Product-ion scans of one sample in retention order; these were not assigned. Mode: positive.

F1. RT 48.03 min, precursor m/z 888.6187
286.972 38
702.692 22
703.506 94
705.487 38
801.527 38
802.634 26
803.649 100
806.705 35
829.535 40
870.662 23

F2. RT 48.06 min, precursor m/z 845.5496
548.115 37
638.507 26
660.590 100
661.538 21
704.570 27
747.518 35
758.417 61
785.498 12
802.631 47
837.573 12

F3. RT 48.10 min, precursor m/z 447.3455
141.102 65
149.028 12
170.118 7
208.079 16
289.118 100
307.201 22
364.348 32
365.267 3
430.364 57
431.496 12

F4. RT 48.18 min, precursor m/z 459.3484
170.044 7
206.089 26
207.139 2
256.316 2
320.338 6
376.286 60
377.265 6
441.425 2
442.339 100
443.298 22

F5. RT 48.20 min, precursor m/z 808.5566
109.988 4
182.861 4
184.073 100
185.077 16
186.078 5
207.998 11
419.220 4
509.725 4
625.993 4
660.165 4

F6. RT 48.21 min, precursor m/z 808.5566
184.059 53
207.952 17
421.344 30
482.354 19
623.538 100
667.560 67
710.803 11
721.565 12
765.559 18
790.647 26

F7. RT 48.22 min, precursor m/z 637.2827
99.026 4
147.117 2
311.086 1
369.164 2
371.046 17
393.063 1
449.131 19
525.180 2
581.241 4
637.287 100

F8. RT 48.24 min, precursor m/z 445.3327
170.068 7
204.002 1
206.083 25
240.222 5
306.269 5
362.234 59
363.228 4
393.442 1
428.298 100
429.160 11

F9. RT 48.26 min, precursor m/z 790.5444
339.299 18
399.311 25
450.347 36
524.334 32
548.458 21
610.794 16
649.603 100
710.570 61
772.601 40
773.477 17

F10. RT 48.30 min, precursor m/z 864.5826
184.055 100
480.312 13
554.435 20
607.542 10
679.508 11
681.603 13
784.538 75
806.664 17
846.567 14
864.587 69

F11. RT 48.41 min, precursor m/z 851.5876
311.254 3
324.232 24
385.272 18
496.384 8
566.295 26
607.465 100
732.704 14
772.736 3
806.516 28
833.630 5

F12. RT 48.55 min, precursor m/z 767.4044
341.218 19
448.294 20
483.305 22
501.150 33
521.526 29
600.542 20
625.702 44
626.572 100
666.719 29
749.953 42

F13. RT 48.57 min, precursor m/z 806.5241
184.044 100
515.745 9
530.474 12
552.380 20
607.669 23
621.638 10
665.426 17
747.491 22
763.394 26
788.350 26

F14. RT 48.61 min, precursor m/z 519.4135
221.139 13
456.665 14
459.289 37
474.406 41
475.042 15
477.408 26
483.467 15
501.489 100
502.469 50
510.893 16

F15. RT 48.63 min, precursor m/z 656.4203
387.113 2
443.176 22
499.238 100
555.301 14

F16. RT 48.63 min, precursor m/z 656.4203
214.304 4
327.476 2
611.422 100

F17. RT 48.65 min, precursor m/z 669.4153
341.113 59
423.477 50
593.466 53
603.478 50
606.435 84
613.294 74
624.971 82
628.452 51
633.415 58
652.443 100

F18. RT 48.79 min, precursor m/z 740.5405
551.589 30
560.685 19
578.612 6
599.528 100
642.484 30
677.568 6
681.559 7
695.443 29
722.530 24
723.402 14

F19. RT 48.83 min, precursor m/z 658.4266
444.179 5
445.181 5
499.237 10
500.242 59
501.245 100
555.302 1
556.304 23
557.307 65
612.366 1
613.370 16

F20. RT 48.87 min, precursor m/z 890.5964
606.609 21
633.083 23
691.370 86
703.631 23
705.403 31
789.393 100
799.700 18
831.944 20
856.179 19
872.466 26

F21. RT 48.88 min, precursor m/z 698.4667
341.383 13
387.334 15
469.451 44
497.358 17
611.450 100
635.516 31
652.595 18
653.565 54
680.619 49
681.517 15

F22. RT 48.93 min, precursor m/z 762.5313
262.263 12
402.437 5
496.470 6
577.582 100
582.802 39
584.632 12
590.748 8
621.544 31
742.146 10
744.465 7

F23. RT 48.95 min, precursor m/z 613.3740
443.177 2
444.180 9
445.183 11
499.239 5
500.243 47
501.245 100
556.305 6
557.308 26
613.371 2

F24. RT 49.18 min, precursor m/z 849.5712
578.610 43
651.367 67
652.391 49
653.676 33
654.618 100
664.634 65
667.775 51
789.565 33
790.569 34
804.566 33

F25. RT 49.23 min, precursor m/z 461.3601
141.096 31
155.159 38
223.919 23
268.336 18
289.200 52
303.107 100
307.227 19
378.235 8
433.453 12
443.538 12

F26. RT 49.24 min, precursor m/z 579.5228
135.031 17
149.035 15
165.204 23
239.205 43
240.196 33
247.267 29
265.261 76
266.284 100
322.376 41
505.524 21

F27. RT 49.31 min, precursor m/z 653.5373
169.018 12
183.046 12
185.066 11
199.029 11
201.065 16
267.230 13
341.271 64
342.279 100
343.254 56
368.214 15

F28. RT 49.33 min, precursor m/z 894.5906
566.329 4
651.553 37
706.435 5
736.467 7
757.507 90
796.561 6
807.475 5
836.515 100
839.518 5
876.520 10

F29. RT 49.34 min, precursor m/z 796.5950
184.015 4
477.488 2
577.514 17
578.633 21
579.539 100
625.629 20
655.650 3
738.602 2
778.507 2
779.483 3

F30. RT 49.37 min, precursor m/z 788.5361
293.238 8
311.166 21
341.306 8
367.206 10
448.217 7
504.233 10
522.241 12
647.540 25
651.531 100
690.551 59

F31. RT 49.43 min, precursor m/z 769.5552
184.138 100
185.038 51
221.098 14
268.327 13
387.231 9
501.360 35
527.450 18
573.629 11
628.651 41
697.584 34

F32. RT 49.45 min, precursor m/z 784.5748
184.037 100
185.103 41
186.110 6
322.362 11
341.377 12
607.546 8
643.626 20
647.523 13
697.555 13
766.513 7

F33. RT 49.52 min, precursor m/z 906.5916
184.062 100
522.506 11
629.559 11
651.741 7
652.634 5
699.684 8
721.498 6
848.640 26
888.640 18
889.497 5

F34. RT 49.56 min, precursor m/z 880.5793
183.968 100
445.508 11
596.604 8
680.574 4
793.604 18
820.473 9
822.755 12

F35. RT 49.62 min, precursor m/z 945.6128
184.072 8
195.036 7
341.312 5
396.751 5
475.086 5
561.629 5
624.468 6
651.501 12
759.425 12
760.434 100

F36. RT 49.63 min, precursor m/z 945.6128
319.043 6
624.589 2
627.608 8
657.612 4
701.587 5
759.453 11
760.488 100
778.477 6
858.347 33
927.692 9

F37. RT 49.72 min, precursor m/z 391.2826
113.105 26
135.139 7
140.119 7
149.004 100
166.975 7
261.049 16
279.223 23
294.286 17
372.362 11
373.280 12

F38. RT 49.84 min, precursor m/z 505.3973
165.103 13
329.284 57
352.364 60
447.309 100

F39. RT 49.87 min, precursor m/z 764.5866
124.999 3
184.073 100
185.076 3
266.284 12
370.273 8
401.267 4
420.287 3
579.523 10
623.497 10
666.460 7

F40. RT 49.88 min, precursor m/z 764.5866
184.121 73
370.377 17
401.413 22
481.388 19
498.188 23
622.604 24
623.640 35
666.638 84
728.633 25
746.602 100

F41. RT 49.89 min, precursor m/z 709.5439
125.000 2
184.073 100
185.077 33
186.077 26
187.081 3

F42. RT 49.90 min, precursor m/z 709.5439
183.988 100
184.975 41
186.016 37
187.088 6
498.315 1
637.513 1

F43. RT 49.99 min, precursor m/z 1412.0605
706.597 100
707.528 60
708.496 3
720.573 15
721.573 9
791.678 1
889.611 6
890.580 4
1353.035 2
1354.007 3

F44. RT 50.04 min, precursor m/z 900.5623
467.770 16
528.424 13
572.367 37
589.431 15
715.488 100
760.628 55
784.799 15
813.439 13
882.623 55
883.750 22

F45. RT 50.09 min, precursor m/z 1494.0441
626.437 16
706.079 26
706.734 100
786.718 18
787.658 22
788.658 30
801.654 15
802.743 44
1430.846 15
1477.379 27

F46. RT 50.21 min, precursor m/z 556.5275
301.123 17
319.361 41
448.374 45
451.379 12
473.440 35
500.214 100
512.920 16

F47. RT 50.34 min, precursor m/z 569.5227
184.038 33
185.200 6
186.210 8
457.216 4
471.314 9
551.246 100
552.727 17

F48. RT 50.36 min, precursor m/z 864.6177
241.090 22
291.011 6
677.866 7
679.661 84
680.952 7
804.670 9
806.713 100
807.550 7
832.875 8
846.658 8

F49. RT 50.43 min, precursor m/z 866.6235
565.549 8
651.581 14
681.596 65
725.686 14
756.872 8
803.621 17
806.638 9
807.755 12
808.679 100
848.699 35

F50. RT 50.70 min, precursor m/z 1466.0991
732.788 100
733.631 91
734.529 24
746.660 14
747.633 15
748.618 3
915.620 5
916.633 7
1406.012 4
1407.133 2

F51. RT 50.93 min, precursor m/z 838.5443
572.307 8
651.524 12
652.850 23
653.689 100
654.543 5
655.280 5
697.658 28
740.590 10
795.690 5
829.105 7

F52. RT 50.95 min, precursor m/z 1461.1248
711.640 2
729.652 53
730.578 3
731.942 5
732.617 67
743.696 3
746.609 7
856.660 2
912.823 3
915.667 100

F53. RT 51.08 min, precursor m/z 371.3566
123.141 25
125.146 44
163.199 35
165.155 22
190.210 44
205.213 43
244.303 100
245.274 52
286.307 23
353.205 26

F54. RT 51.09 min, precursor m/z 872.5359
221.922 83
588.258 2
651.619 21
673.541 78
674.344 2
687.579 2
689.559 2
771.540 100
813.276 2
840.614 2

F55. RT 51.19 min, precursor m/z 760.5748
184.012 100
185.093 13
186.073 9
341.359 3
388.283 5
432.437 5
508.455 4
662.440 12
673.557 12
745.045 6

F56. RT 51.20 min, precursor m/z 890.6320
651.541 12
671.585 15
705.637 21
706.468 12
707.502 100
725.878 16
803.537 16
831.422 96
832.705 11
873.324 13

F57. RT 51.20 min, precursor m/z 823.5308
176.992 4
195.003 100
196.006 13
197.006 11
341.304 3
342.308 3
629.541 9
649.515 3
650.517 4
651.523 20

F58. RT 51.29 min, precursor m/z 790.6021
183.981 36
526.285 9
603.592 12
604.706 19
605.563 100
649.572 67
650.668 19
653.682 7
692.572 34
732.655 19

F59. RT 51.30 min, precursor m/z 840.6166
184.087 15
653.532 27
654.832 43
655.662 100
657.228 47
658.252 22
699.655 10
703.788 8
781.448 69
782.616 26

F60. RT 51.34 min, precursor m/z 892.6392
521.378 9
564.283 7
707.526 17
709.388 14
794.583 6
804.871 5
805.514 12
833.167 10
833.877 15
834.716 100

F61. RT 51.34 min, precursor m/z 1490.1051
732.577 88
733.553 23
746.596 14
747.599 4
758.581 100
759.591 27
772.665 14
915.684 5
941.614 6
1431.043 5

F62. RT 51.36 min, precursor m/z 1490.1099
707.634 3
732.580 88
746.548 13
758.571 100
759.383 2
772.584 14
783.582 2
915.609 6
941.651 6
1431.040 5

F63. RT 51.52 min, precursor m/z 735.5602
104.107 1
125.000 4
184.073 100
185.077 33
186.077 24
187.081 3

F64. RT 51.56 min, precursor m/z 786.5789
98.984 1
124.999 2
184.073 100
185.076 40
186.077 43
187.080 9
188.081 2

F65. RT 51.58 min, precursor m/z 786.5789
183.978 100
185.032 20
186.079 47
223.010 9
518.168 14
530.577 5
663.422 13
688.591 14
743.724 9
768.476 14

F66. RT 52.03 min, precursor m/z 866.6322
184.163 17
482.565 23
609.492 6
681.630 6
683.523 73
807.496 58
808.685 100
834.628 10
848.705 25
866.619 18

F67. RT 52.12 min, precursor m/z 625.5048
157.072 13
169.066 13
171.079 13
183.095 13
239.155 16
240.187 17
313.277 85
314.260 100
315.252 28
368.283 17

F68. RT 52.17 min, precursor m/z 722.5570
184.082 100
185.046 54
186.123 3
294.202 8
362.352 10
479.265 2
498.269 4
598.719 18
624.436 5
704.368 11

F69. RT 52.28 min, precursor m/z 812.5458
183.991 100
185.011 48
186.047 42
186.923 9
341.274 3
530.228 3
627.604 84
671.647 10
714.591 34
769.435 4

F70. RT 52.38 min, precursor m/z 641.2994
179.208 5
227.090 3
267.287 82
340.163 38
355.431 14
409.439 5
561.594 4
622.532 6
624.302 100
625.423 3

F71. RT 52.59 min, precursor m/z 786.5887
184.070 100
185.088 30
186.085 13
457.479 1
521.564 2
522.394 2
523.368 1
624.650 1
645.557 37
743.680 17

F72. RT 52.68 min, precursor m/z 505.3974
171.000 31
364.311 17
433.472 100

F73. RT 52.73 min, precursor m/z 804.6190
395.422 10
621.429 13
649.701 12
745.470 100
746.435 11
749.401 16
750.390 12
761.518 15
782.165 10
787.659 11

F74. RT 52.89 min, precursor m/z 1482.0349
184.073 100
313.272 8
314.279 6
361.176 6
599.514 9
600.500 14
601.513 5
649.480 6
1263.059 6
1298.118 14

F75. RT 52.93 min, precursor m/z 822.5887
183.976 100
185.040 24
186.066 8
511.435 1
551.486 1
637.598 4
639.487 2
724.623 1
763.569 10
804.629 1

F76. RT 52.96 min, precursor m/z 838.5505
184.074 2
341.393 2
526.485 2
651.609 5
652.609 9
653.577 100
654.599 2
697.616 21
740.544 7
795.521 18

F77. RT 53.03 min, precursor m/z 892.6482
452.099 5
533.754 8
564.278 7
608.379 5
707.527 21
709.531 100
769.529 6
813.051 4
833.399 40
874.455 7

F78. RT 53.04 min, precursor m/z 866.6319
185.138 6
524.217 6
560.284 7
629.714 5
669.587 5
725.586 100
784.641 13
796.450 6
806.456 13
807.332 15

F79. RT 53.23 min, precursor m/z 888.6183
283.032 50
602.658 9
605.626 5
606.551 20
628.640 12
703.623 44
705.547 5
806.557 100
845.502 10
870.531 13

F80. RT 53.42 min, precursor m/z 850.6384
226.183 41
367.281 84
651.458 46
737.438 45
753.531 100
764.378 46
791.802 67
795.724 41
804.653 52
832.718 57

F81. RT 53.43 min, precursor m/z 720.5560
184.024 100
185.008 22
186.065 7
285.295 2
313.254 2
523.514 3
541.381 4
579.584 26
675.701 2
702.643 2

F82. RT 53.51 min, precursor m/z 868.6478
557.487 9
602.500 8
701.518 8
727.640 100
770.798 9
771.700 7
809.706 80
827.732 7
851.748 11
868.656 79

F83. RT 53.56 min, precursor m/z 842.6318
655.712 11
656.709 14
657.593 100
701.600 12
744.658 4
783.667 3
784.646 5
824.609 2

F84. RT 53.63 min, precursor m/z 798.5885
184.007 100
185.007 28
186.008 12
511.442 1
528.471 1
657.653 1
780.783 1

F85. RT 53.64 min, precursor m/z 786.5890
183.983 100
184.991 33
186.034 7
474.666 3
567.387 3
645.679 4
688.490 3
727.530 2
743.501 13
768.436 3

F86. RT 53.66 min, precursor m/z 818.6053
184.025 45
552.566 1
635.545 16
720.731 2
759.470 100
760.622 2
800.604 2

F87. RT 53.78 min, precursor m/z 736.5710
183.999 100
184.987 14
186.041 3
425.519 1
479.451 2
612.588 2
692.727 1
718.414 3

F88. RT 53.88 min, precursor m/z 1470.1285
734.683 98
735.602 100
736.563 24
748.632 13
749.605 16
750.700 4
917.633 5
918.669 7
1410.033 5
1411.078 2

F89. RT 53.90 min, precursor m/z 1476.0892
734.602 87
737.771 6
738.616 31
742.656 100
748.741 3
756.755 15
858.662 6
917.682 2
918.501 4
1415.249 5

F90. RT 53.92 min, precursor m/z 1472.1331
98.984 1
125.000 5
184.073 100
185.077 22
186.077 11
187.081 1
198.089 2
735.574 1
736.574 2
737.578 1

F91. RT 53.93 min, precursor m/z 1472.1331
734.845 10
735.696 36
736.702 100
737.743 33
738.686 13
748.759 6
750.593 11
751.986 8
1413.130 7
1468.257 6

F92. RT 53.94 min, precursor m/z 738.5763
104.107 2
125.000 7
127.004 3
184.073 100
185.077 44
186.077 44
187.081 10
188.082 1

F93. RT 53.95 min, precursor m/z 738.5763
184.017 100
185.074 46
186.045 34
187.083 8
445.203 1
499.479 4
576.859 3

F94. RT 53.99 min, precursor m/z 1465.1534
731.724 15
734.640 46
748.591 14
817.273 4
858.976 8
917.746 100

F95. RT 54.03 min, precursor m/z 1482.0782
734.710 100
735.719 13
746.618 12
747.656 11
748.692 20
930.829 7
985.979 8
1113.845 40
1114.706 15
1468.094 10

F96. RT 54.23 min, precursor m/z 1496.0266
734.604 83
735.591 87
736.669 16
748.603 14
749.650 15
760.644 77
761.603 100
762.606 20
774.705 11
775.647 13

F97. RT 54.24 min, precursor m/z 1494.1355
732.717 11
733.817 10
734.619 78
748.660 11
760.626 100
761.653 19
774.680 14
943.686 13
944.711 24
945.700 20

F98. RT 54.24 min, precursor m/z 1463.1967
713.724 3
714.662 2
731.639 100
732.666 24
745.671 6
746.661 3
834.764 3
914.107 5
914.778 81
915.721 22

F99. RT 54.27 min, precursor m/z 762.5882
183.991 100
185.010 25
185.998 11

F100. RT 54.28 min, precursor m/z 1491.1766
713.636 2
731.632 53
745.754 3
760.613 72
761.708 4
774.667 10
884.644 2
914.774 3
943.668 100
944.452 6

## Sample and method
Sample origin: Mus musculus
Acquired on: LTQ Orbitrap Velos
Preparation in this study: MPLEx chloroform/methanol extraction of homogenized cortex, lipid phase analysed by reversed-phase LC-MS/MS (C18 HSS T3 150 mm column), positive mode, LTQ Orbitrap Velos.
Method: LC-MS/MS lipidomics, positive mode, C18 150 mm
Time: 2 days
Strain: C57BL/6J
Extract: MPLEx chloroform/methanol, lipid phase
Material: brain cortex
Treatment: wild-type West Nile virus
Project: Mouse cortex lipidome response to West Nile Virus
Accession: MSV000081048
